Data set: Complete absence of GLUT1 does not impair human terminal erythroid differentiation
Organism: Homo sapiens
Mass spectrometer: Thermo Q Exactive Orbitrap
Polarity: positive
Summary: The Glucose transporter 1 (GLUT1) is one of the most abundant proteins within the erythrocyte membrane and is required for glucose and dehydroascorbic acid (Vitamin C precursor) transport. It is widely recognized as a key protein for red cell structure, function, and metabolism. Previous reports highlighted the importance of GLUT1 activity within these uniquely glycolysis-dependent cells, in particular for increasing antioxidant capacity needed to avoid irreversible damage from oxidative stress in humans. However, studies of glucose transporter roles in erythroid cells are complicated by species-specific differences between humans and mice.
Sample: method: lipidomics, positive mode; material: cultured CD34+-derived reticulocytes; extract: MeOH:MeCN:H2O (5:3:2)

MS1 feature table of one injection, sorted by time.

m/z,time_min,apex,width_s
313.1642,4.10,3.2e4,63
241.1070,4.10,2.8e4,21
182.1176,4.10,2.5e4,38
240.1229,4.10,2.5e4,22
213.1595,4.10,2.4e4,18
273.1331,4.10,2.4e4,23
286.1648,4.10,2.1e4,14
183.1017,4.12,9.6e4,97
248.0347,4.12,4.2e4,80
661.3573,4.12,3.9e4,76
412.1881,4.15,8.4e4,59
357.2787,4.15,6.3e4,80
186.9936,4.15,3.7e4,76
295.2268,4.15,3.5e4,97
151.1118,4.15,3.5e4,85
295.1539,4.15,3.0e4,72
241.2219,4.15,2.6e4,25
512.4155,4.15,2.5e4,18
459.2853,4.15,2.4e4,20
193.1588,4.15,2.2e4,20
601.4874,4.15,2.2e4,9
396.2284,4.17,1.4e5,82
341.1747,4.17,9.1e4,84
360.2083,4.17,8.1e4,86
311.1852,4.17,3.9e4,106
278.1597,4.17,3.6e4,72
249.1486,4.17,3.2e4,57
242.1386,4.17,2.9e4,72
467.2432,4.17,2.8e4,29
259.1540,4.17,2.5e4,21
147.1168,4.17,2.5e4,16
453.2244,4.17,2.2e4,8
297.1696,4.19,3.9e4,89
251.0468,4.19,3.7e4,94
271.1539,4.19,3.2e4,84
215.1642,4.19,3.0e4,91
785.5883,4.19,2.2e4,10
355.2845,4.19,2.2e4,25
362.1809,4.19,2.1e4,17
208.1180,4.21,7.4e4,78
306.1547,4.21,3.4e4,73
227.1641,4.21,2.9e4,89
441.1884,4.21,2.7e4,21
254.1386,4.21,2.3e4,26
293.2108,4.21,2.3e4,37
478.2805,4.23,8.4e4,80
490.3164,4.23,5.2e4,90
432.2457,4.23,3.5e4,82
267.1954,4.23,3.0e4,85
271.1903,4.23,2.7e4,78
226.1437,4.23,2.6e4,29
394.1953,4.23,2.5e4,64
376.1866,4.23,2.4e4,46
546.3997,4.23,2.4e4,25
378.1993,4.25,9.5e4,86
227.1278,4.25,6.8e4,94
450.2484,4.25,4.2e4,78
643.3460,4.25,3.7e4,78
420.2638,4.25,3.6e4,80
416.1553,4.25,3.5e4,90
372.3199,4.25,3.2e4,91
332.2066,4.25,2.8e4,14
189.0910,4.25,2.8e4,72
502.2354,4.25,2.6e4,35
296.2221,4.25,2.6e4,31
346.1860,4.25,2.4e4,8
282.1700,4.25,2.4e4,22
176.9831,4.25,2.3e4,9
132.1432,4.25,2.2e4,16
808.5847,4.25,2.2e4,12
198.1853,4.28,4.4e4,95
223.1329,4.28,4.4e4,97
526.2813,4.28,4.2e4,77
341.1959,4.28,4.2e4,94
257.1387,4.28,3.4e4,84
301.1646,4.28,3.4e4,68
401.2318,4.28,3.3e4,82
159.1168,4.28,3.1e4,77
471.2141,4.28,2.8e4,21
391.3050,4.28,2.5e4,12
283.1750,4.28,2.5e4,31
229.1071,4.28,2.4e4,17
194.1539,4.28,2.3e4,8
505.1984,4.30,3.9e4,94
168.1576,4.30,2.9e4,90
175.9852,4.30,2.5e4,16
313.2372,4.30,2.3e4,21
401.1955,4.30,2.3e4,13
267.2317,4.30,2.1e4,17
467.2431,4.32,2.6e4,23
265.1799,4.34,3.5e4,86
276.1442,4.34,3.4e4,81
387.1803,4.34,3.3e4,74
210.1488,4.34,2.7e4,64
512.4152,4.34,2.2e4,9
210.1127,4.36,2.0e4,9
419.2260,4.38,8.1e4,80
187.0965,4.38,3.1e4,88
451.1192,4.38,2.5e4,7
171.1015,4.41,7.3e4,99
